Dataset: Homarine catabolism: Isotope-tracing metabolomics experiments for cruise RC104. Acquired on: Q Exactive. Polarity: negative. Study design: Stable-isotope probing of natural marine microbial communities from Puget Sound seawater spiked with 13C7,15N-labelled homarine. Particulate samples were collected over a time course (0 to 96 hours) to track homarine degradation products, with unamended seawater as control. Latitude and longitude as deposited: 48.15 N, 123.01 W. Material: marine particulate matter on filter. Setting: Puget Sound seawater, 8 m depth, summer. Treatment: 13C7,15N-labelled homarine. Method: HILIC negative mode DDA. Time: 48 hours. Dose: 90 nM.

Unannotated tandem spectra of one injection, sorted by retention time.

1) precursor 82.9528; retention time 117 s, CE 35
No.	m/z	rel. int.
1	66.9579	5
2	82.9528	100

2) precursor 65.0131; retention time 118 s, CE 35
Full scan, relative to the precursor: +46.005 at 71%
No.	m/z	rel. int.
1	64.0055	2
2	64.9691	1
3	65.0133	100

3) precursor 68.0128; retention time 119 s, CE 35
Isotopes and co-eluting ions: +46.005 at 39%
No.	m/z	rel. int.
1	50.0024	37
2	62.0489	2
3	62.8337	2
4	63.9879	2
5	65.9973	3
6	68.0129	100

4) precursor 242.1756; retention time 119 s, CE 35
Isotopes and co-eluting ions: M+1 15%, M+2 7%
No.	m/z	rel. int.
1	85.0280	1
2	179.1433	1
3	181.1589	24
4	198.1854	1
5	218.8426	2
6	224.1650	6
7	225.1490	24
8	242.1758	100

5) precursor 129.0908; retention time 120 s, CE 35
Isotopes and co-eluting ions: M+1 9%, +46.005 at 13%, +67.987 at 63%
No.	m/z	rel. int.
1	106.9946	3
2	118.9881	3
3	129.0909	100

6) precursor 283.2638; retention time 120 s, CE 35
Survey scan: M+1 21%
No.	m/z	rel. int.
1	283.2640	100

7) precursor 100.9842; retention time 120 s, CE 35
No.	m/z	rel. int.
1	56.9945	100
2	58.0285	22
3	60.9919	59

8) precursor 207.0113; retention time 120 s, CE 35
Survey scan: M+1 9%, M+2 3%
No.	m/z	rel. int.
1	79.9561	5
2	143.0491	18
3	207.0114	100

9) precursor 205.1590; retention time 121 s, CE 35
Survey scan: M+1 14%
No.	m/z	rel. int.
1	56.9945	5
2	59.9840	1
3	72.9684	1
4	75.0075	1
5	79.9561	1
6	161.0235	2
7	161.0599	1
8	166.0533	3
9	189.1281	1
10	205.1591	100

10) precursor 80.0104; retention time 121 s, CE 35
No.	m/z	rel. int.
1	56.0189	72
2	65.9382	100

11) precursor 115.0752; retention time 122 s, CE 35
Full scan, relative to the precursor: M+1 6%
No.	m/z	rel. int.
1	71.0125	3
2	71.0489	2
3	97.9300	3
4	99.8650	1
5	99.8690	1
6	99.9648	1
7	115.0752	100

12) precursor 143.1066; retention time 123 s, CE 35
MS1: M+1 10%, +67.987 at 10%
No.	m/z	rel. int.
1	54.0426	3
2	71.9349	4
3	75.0656	3
4	76.9901	6
5	99.9244	13
6	125.0599	4
7	143.1066	100

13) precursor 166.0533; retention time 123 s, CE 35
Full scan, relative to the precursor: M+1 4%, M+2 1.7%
No.	m/z	rel. int.
1	79.9561	46
2	80.9639	3
3	166.0534	100

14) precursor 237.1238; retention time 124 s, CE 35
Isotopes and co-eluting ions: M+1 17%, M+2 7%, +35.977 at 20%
No.	m/z	rel. int.
1	59.0126	4
2	61.0281	1
3	66.0311	1
4	66.0333	1
5	71.9392	1
6	83.0488	1
7	84.0200	1
8	96.9589	1
9	150.1277	1
10	175.1121	2
11	193.0865	1
12	193.1234	1
13	193.1339	7
14	219.0509	1
15	219.1027	1
16	237.1241	100

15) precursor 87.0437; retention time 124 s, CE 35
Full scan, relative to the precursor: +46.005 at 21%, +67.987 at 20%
No.	m/z	rel. int.
1	55.2371	3
2	56.8774	3
3	68.9136	4
4	87.0438	100

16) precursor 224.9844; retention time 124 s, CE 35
No.	m/z	rel. int.
1	57.0333	2
2	59.0126	2
3	68.9969	12
4	69.0333	1
5	75.0947	1
6	79.9560	3
7	80.9639	48
8	80.9970	1
9	82.9594	2
10	83.0489	2
11	84.0203	1
12	87.0075	1
13	93.0330	1
14	99.0437	1
15	101.0031	6
16	109.0646	2
17	118.9408	4
18	120.9589	1
19	122.9184	1
20	137.0231	1
21	137.0593	1
22	137.0959	2
23	145.0495	14
24	153.0911	5
25	155.0007	3
26	163.1120	3
27	181.0864	2
28	181.1225	3
29	181.1588	1
30	184.9719	3
31	185.0269	4
32	204.9780	12
33	207.1019	2
34	207.1387	2
35	208.9756	5
36	224.9844	100

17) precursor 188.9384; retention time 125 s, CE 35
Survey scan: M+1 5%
No.	m/z	rel. int.
1	56.9945	93
2	59.0125	2
3	59.9840	19
4	69.0332	2
5	78.9990	2
6	79.9562	2
7	82.9528	22
8	83.0489	2
9	105.0144	2
10	145.0650	4
11	147.0666	3
12	162.9592	3
13	168.9769	2
14	183.7771	2
15	188.9386	100

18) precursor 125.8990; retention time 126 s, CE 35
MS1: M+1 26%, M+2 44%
No.	m/z	rel. int.
1	54.7508	2
2	56.2115	2
3	56.7728	2
4	71.8438	2
5	123.6479	2
6	125.8986	100

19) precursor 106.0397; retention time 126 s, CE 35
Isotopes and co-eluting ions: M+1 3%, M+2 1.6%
No.	m/z	rel. int.
1	59.9953	8
2	64.0180	12
3	65.0132	14
4	79.0288	1
5	106.0398	100

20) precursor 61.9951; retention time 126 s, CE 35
No.	m/z	rel. int.
1	60.9919	1
2	61.9871	100
3	61.9951	37

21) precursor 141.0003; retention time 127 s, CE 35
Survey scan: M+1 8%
No.	m/z	rel. int.
1	55.9692	10
2	63.9611	56
3	71.9641	13
4	74.9925	100
5	94.0465	9
6	141.0005	61

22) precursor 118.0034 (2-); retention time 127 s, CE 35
No.	m/z	rel. int.
1	53.7329	9
2	54.3601	9
3	57.9923	10
4	59.0895	10
5	60.2734	9
6	64.0180	15
7	65.0133	15
8	65.9972	12
9	68.8828	10
10	68.9245	13
11	68.9433	9
12	71.9774	12
13	75.1888	11
14	78.6448	11
15	82.3448	13
16	84.6892	9
17	91.0288	18
18	99.9917	9
19	100.9248	49
20	111.0028	10
21	113.9102	9
22	118.0035	100
23	151.3805	10
24	178.3519	9
25	182.8594	11
26	187.3727	10
27	216.9499	41
28	216.9626	21
29	218.3586	10

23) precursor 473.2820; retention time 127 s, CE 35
No.	m/z	rel. int.
1	51.9990	1
2	111.8590	1
3	157.8648	1
4	203.2538	1
5	205.1591	9
6	324.1307	1
7	416.8427	1
8	457.2515	4
9	473.2820	100

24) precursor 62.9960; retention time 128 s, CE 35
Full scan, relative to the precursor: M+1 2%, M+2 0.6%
No.	m/z	rel. int.
1	60.9918	1
2	62.9961	100

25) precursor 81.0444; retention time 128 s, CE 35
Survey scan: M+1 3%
No.	m/z	rel. int.
1	64.0180	6
2	65.0132	18
3	81.0445	100

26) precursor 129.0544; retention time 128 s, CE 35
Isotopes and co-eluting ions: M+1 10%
No.	m/z	rel. int.
1	64.0959	30
2	75.0312	31
3	83.9514	32
4	85.0283	46
5	85.0646	28
6	129.0547	100

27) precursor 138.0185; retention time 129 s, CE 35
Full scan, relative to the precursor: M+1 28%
No.	m/z	rel. int.
1	59.9695	2
2	71.9081	3
3	96.0551	3
4	96.9588	3
5	108.0205	32
6	138.0185	100

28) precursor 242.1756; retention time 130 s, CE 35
No.	m/z	rel. int.
1	61.9379	2
2	79.9560	4
3	82.0573	2
4	98.0945	2
5	107.9462	2
6	123.9295	2
7	127.0662	2
8	181.1590	23
9	194.8403	2
10	218.9750	3
11	219.7777	6
12	224.1647	5
13	225.1490	25
14	242.1757	100

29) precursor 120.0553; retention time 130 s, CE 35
No.	m/z	rel. int.
1	60.0624	5
2	66.0565	5
3	75.1047	5
4	120.0555	100

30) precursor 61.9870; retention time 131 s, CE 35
No.	m/z	rel. int.
1	60.9919	1
2	61.9871	100
3	61.9952	39

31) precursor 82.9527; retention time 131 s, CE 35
No.	m/z	rel. int.
1	66.9580	5
2	82.9528	100

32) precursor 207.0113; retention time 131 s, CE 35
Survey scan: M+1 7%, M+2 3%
No.	m/z	rel. int.
1	79.9561	5
2	143.0491	17
3	207.0114	100

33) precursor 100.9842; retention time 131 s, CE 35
No.	m/z	rel. int.
1	51.0808	9
2	56.9945	100
3	58.0286	19
4	60.8908	8
5	60.9919	46
6	68.8966	9
7	84.9500	11
8	92.8914	9

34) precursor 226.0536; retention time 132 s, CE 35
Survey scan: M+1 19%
No.	m/z	rel. int.
1	50.9972	3
2	53.9385	3
3	57.0333	82
4	61.9871	6
5	63.0331	3
6	63.9613	4
7	80.9639	8
8	92.0492	11
9	117.9937	3
10	141.0005	26
11	154.0475	5
12	156.0114	100
13	157.0594	3
14	160.0860	3
15	204.2265	4
16	208.0408	3
17	208.0856	3
18	209.1537	3
19	226.0536	55

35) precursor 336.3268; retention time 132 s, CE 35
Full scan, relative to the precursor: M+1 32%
No.	m/z	rel. int.
1	58.0285	6
2	72.0525	2
3	83.0125	1
4	87.9295	2
5	137.0172	2
6	180.1949	2
7	191.9594	2
8	194.2050	2
9	265.1303	2
10	268.8422	2
11	302.0164	3
12	336.3270	100

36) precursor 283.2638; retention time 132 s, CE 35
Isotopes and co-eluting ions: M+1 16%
No.	m/z	rel. int.
1	283.2639	100

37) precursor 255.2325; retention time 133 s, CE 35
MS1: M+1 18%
No.	m/z	rel. int.
1	125.0597	2
2	153.0548	1
3	255.2327	100

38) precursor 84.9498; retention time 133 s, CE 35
No.	m/z	rel. int.
1	68.9550	4
2	84.9499	100

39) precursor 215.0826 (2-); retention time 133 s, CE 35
No.	m/z	rel. int.
1	59.0126	4
2	65.9570	14
3	66.9648	31
4	69.0333	2
5	79.9560	100
6	85.0282	37
7	92.0492	3
8	93.0526	6
9	95.9510	15
10	96.9588	91
11	112.0152	5
12	113.0231	6
13	116.0704	6
14	125.0961	2
15	138.0384	3
16	139.0418	3
17	142.9961	4
18	143.9996	5
19	144.0079	3
20	147.0997	12
21	149.1154	20
22	153.0909	2
23	159.0105	3
24	171.1017	10
25	171.1493	8
26	215.0829	32
27	218.0293	4
28	257.0859	2

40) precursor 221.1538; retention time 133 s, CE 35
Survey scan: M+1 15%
No.	m/z	rel. int.
1	56.9946	1
2	57.9361	1
3	58.9218	1
4	71.0490	1
5	79.9561	1
6	80.9639	1
7	96.9585	1
8	121.0283	1
9	135.0444	1
10	164.0831	1
11	169.2114	1
12	177.0550	1
13	177.0913	1
14	207.1384	2
15	221.1542	100
